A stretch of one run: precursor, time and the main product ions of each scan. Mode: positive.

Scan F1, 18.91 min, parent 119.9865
m/z,Intensität
55.9341,13
72.9363,13
84.9600,14
87.9227,13
87.9817,13
89.9392,17
91.9301,15
102.0091,100
103.9759,16
104.9655,24

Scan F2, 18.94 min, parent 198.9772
m/z,Intensität
84.9594,83
120.9545,41
134.9019,27
138.9621,29
148.9532,29
150.9639,64
152.9042,22
153.9352,22
166.9569,100
180.9741,23

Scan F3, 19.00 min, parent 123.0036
m/z,Intensität
58.9534,62
72.9331,17
75.0021,48
76.9963,69
84.9931,11
90.9036,100
90.9794,25
95.0067,32
98.9843,26
104.9557,30

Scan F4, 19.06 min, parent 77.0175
m/z,Intensität
51.0204,2
58.9523,6
59.0055,2
59.0297,29
67.9728,5
67.9859,1
68.6636,2
75.0016,24
75.0725,1
77.0177,100

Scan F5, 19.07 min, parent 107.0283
m/z,Intensität
59.0072,67
60.9568,3
60.9848,13
75.0024,100
75.0435,2
77.0164,30
88.9486,9
88.9615,5
89.0189,25
89.0506,2

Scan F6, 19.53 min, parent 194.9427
m/z,Intensität
78.9952,18
84.9602,100
112.9655,10
120.9536,12
130.9065,11
130.9560,19
150.9658,11
156.9589,13
162.9129,15
176.8988,15

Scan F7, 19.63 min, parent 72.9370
m/z,Intensität
55.0167,12
55.0306,2
55.0525,46
55.1423,2
56.9634,38
56.9915,1
72.9367,100

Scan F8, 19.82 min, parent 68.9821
m/z,Intensität
51.9392,100

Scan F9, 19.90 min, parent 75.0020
m/z,Intensität
56.9635,12
75.0020,100

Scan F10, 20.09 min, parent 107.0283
m/z,Intensität
59.0068,3
60.9845,2
77.0190,8
78.9969,20
88.9510,13
88.9892,13
89.0196,3
89.0417,3
97.9555,5
107.0283,100

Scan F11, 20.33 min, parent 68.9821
m/z,Intensität
59.9681,100

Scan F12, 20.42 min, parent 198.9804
m/z,Intensität
84.9593,13
134.9451,13
154.9182,6
162.9406,13
164.9718,6
166.9589,11
180.9467,100
180.9719,31
181.0162,4
181.9372,5

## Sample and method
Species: Mus musculus
Acquired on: 6545 Q-TOF LC/MS
Study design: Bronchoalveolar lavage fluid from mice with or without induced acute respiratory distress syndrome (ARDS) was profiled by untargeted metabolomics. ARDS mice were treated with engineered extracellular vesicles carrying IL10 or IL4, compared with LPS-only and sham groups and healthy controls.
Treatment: sham (no EV treatment)
Latitude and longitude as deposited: 40.00 N, 83.02 W
Material: bronchoalveolar lavage fluid
Health: ARDS model
Extract: chloroform-methanol-water (1:3:1)
Dataset: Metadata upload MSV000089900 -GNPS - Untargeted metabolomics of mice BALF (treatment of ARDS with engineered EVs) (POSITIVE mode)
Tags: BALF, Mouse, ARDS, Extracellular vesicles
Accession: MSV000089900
